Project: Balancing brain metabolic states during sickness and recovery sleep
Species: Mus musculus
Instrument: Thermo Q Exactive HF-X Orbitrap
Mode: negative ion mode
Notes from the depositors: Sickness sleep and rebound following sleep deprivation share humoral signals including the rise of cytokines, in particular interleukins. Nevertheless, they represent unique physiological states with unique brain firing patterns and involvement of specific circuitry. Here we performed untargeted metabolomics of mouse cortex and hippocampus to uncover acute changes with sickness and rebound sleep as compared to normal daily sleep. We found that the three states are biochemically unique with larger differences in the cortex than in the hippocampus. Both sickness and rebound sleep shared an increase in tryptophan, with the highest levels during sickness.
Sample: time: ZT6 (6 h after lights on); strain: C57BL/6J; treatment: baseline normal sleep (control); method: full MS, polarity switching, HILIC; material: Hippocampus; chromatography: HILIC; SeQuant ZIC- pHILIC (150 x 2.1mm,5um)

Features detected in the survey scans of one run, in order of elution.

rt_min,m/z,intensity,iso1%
5.95,173.0087,8.5e5,-
5.97,84.0089,1.4e6,-
5.99,115.0397,1.0e6,-
5.99,174.9562,5.0e5,-
5.99,270.1012,3.2e5,-
6.01,169.0978,1.1e6,-
6.01,147.0295,8.2e5,-
6.03,101.0241,8.3e5,-
6.03,155.0459,6.7e5,-
6.03,78.9589,5.3e5,-
6.03,136.1008,4.5e5,-
6.04,123.0214,5.4e5,-
6.06,174.0403,2.1e6,-
6.06,173.0088,1.2e6,-
6.06,264.1083,5.6e5,15
6.06,178.0717,4.4e5,-
6.06,116.0714,3.7e5,-
6.08,101.0606,4.6e6,-
6.08,121.0292,4.5e6,-
6.08,143.1074,3.8e6,-
6.08,115.0398,1.1e6,-
6.08,102.0558,8.2e5,-
6.08,202.1081,5.0e5,-
6.08,160.0612,3.6e5,-
6.10,87.0449,3.9e6,-
6.10,138.0193,3.7e6,-
6.10,96.9694,2.0e6,-
6.10,93.0011,1.0e6,-
6.10,76.9699,7.6e5,-
6.10,123.0213,6.6e5,-
6.10,96.9771,5.7e5,-
6.10,174.9563,5.4e5,-
6.10,254.0149,5.1e5,-
6.12,85.0293,3.6e6,5
6.12,133.0867,2.9e6,-
6.12,87.0086,9.2e5,-
6.12,121.0503,3.6e5,-
6.16,75.0450,3.1e6,3
6.16,119.0346,1.1e6,-
6.16,169.0978,8.7e5,-
6.16,207.1022,8.4e5,14
6.16,134.0900,7.1e5,-
6.16,74.0327,3.2e5,-
6.16,213.1855,3.2e5,-
6.18,101.0605,4.4e6,-
6.18,143.1074,3.8e6,-
6.18,129.0918,2.7e6,-
6.18,171.1387,2.2e6,-
6.18,111.0085,1.2e6,-
6.18,151.0257,6.7e5,-
6.19,138.0193,3.5e6,-
6.21,96.9694,1.9e6,-
6.21,95.9799,9.3e5,-
6.25,173.0087,1.4e6,-
6.27,157.1230,4.9e6,-
6.27,389.0483,3.2e5,-
6.29,129.0918,2.6e6,-
6.29,135.0309,2.2e6,6
6.29,76.9699,8.3e5,-
6.29,478.1604,7.3e5,19
6.29,535.1534,3.0e5,24
6.31,200.0406,8.3e5,-
6.33,268.0703,3.6e5,-
6.34,143.1074,3.8e6,-
6.34,449.0236,3.3e5,-
6.36,174.9562,8.9e5,-
6.36,148.0434,7.1e5,-
6.36,350.1085,4.5e5,18
6.38,138.0193,3.5e6,-
6.38,129.0918,2.6e6,-
6.38,147.0296,1.7e6,-
6.38,391.0640,9.3e5,13
6.38,105.0190,6.2e5,-
6.38,221.1178,4.0e5,-
6.38,380.9879,3.1e5,-
6.40,111.0085,1.3e6,-
6.44,112.0514,1.0e6,-
6.44,95.9799,1.0e6,-
6.44,410.1247,3.3e5,-
6.46,390.1333,1.2e6,15
6.46,105.0554,6.0e5,-
6.48,121.0292,4.6e6,-
6.48,87.0449,3.8e6,-
6.48,173.0087,2.4e6,-
6.48,170.9965,1.2e6,-
6.48,123.0213,6.5e5,-
6.48,78.9588,6.5e5,-
6.49,154.0572,4.9e6,-
6.49,148.0434,4.0e6,5
6.49,138.0193,3.5e6,-
6.49,96.9694,3.0e6,-
6.49,147.0295,1.9e6,-
6.49,163.0608,1.8e6,7
6.49,152.9954,1.1e6,-
6.49,383.0459,4.6e5,-
6.49,123.9017,3.4e5,-
6.49,136.0399,3.1e5,-
6.53,85.0293,2.2e6,-
6.53,93.0011,8.9e5,-
6.53,76.9699,8.6e5,-
